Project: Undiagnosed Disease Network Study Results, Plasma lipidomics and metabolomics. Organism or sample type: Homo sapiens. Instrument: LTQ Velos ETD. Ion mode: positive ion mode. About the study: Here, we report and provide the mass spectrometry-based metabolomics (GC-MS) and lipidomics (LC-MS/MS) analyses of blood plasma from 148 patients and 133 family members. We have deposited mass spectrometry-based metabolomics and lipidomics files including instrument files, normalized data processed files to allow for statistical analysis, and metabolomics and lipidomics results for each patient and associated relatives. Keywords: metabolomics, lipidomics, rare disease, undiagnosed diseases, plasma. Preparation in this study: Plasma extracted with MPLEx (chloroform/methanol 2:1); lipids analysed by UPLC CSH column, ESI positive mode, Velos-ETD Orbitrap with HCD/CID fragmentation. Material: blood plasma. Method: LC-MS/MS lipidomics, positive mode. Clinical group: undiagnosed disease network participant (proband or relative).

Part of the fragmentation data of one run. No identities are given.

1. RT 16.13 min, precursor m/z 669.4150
184.037;5.3 427.211;4.5 545.048;14.4 611.331;100.0 652.497;9.1

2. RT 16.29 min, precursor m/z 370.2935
123.013;79.2 147.185;5.8 149.033;3.9 154.072;28.8 199.197;27.8 217.173;11.6 243.121;4.2 244.282;4.2 257.267;3.9 259.251;3.3 339.260;8.6 341.000;3.2 352.437;3.2 361.368;38.2 370.299;100.0

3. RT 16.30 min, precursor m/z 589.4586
131.096;7.1 191.053;7.3 263.238;12.2 277.292;4.8 319.188;6.0 327.202;10.0 501.283;4.5 529.485;6.0 530.670;6.6 531.392;100.0 553.289;4.0 570.836;23.7 571.724;5.7 572.457;12.9

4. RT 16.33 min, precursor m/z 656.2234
237.039;22.0 311.039;4.2 606.504;11.8 607.151;100.0

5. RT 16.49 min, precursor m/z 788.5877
127.900;5.1 131.069;4.7 184.073;100.0 223.160;4.4 241.912;4.8 300.698;5.4 409.039;4.7 491.425;4.7 502.329;10.0 596.622;5.5 604.450;4.4 641.681;5.9 734.426;4.5 788.597;5.1

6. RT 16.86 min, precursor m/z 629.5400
269.143;5.4 270.151;5.9 341.254;72.3 342.253;100.0 343.239;33.8

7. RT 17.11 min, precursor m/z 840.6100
183.924;7.8 502.347;8.0 524.482;6.7 597.229;4.8 603.487;45.5 627.523;27.7 643.571;4.9 653.664;19.8 654.536;25.3 655.574;97.3 657.416;12.6 698.185;4.5 700.065;4.5 780.434;47.5 781.433;58.4 782.486;100.0 796.295;5.1 797.340;5.7 802.504;49.0 803.471;29.0 806.449;4.2

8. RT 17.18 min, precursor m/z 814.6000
627.506;11.7 628.525;18.7 629.475;100.0 756.480;35.3

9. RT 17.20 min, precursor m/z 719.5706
184.013;100.0 595.433;10.6 701.492;12.2

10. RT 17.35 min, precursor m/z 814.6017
627.509;12.8 628.570;18.5 629.495;100.0 673.500;11.5 756.442;81.9

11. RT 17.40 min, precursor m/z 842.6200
464.324;16.2 501.037;4.2 502.200;12.7 508.393;4.7 538.137;7.6 600.260;21.4 629.575;7.1 657.583;4.9 659.517;4.7 702.172;8.9 771.567;11.3 782.511;11.7 783.489;20.0 784.550;41.4 800.044;5.1 804.464;100.0 805.547;36.1 806.486;8.1 824.508;5.1 828.470;7.8

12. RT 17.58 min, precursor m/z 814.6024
119.085;4.9 184.073;100.0 341.304;17.2 342.308;19.7 343.309;8.1 501.611;5.1 629.540;28.2 673.514;8.2
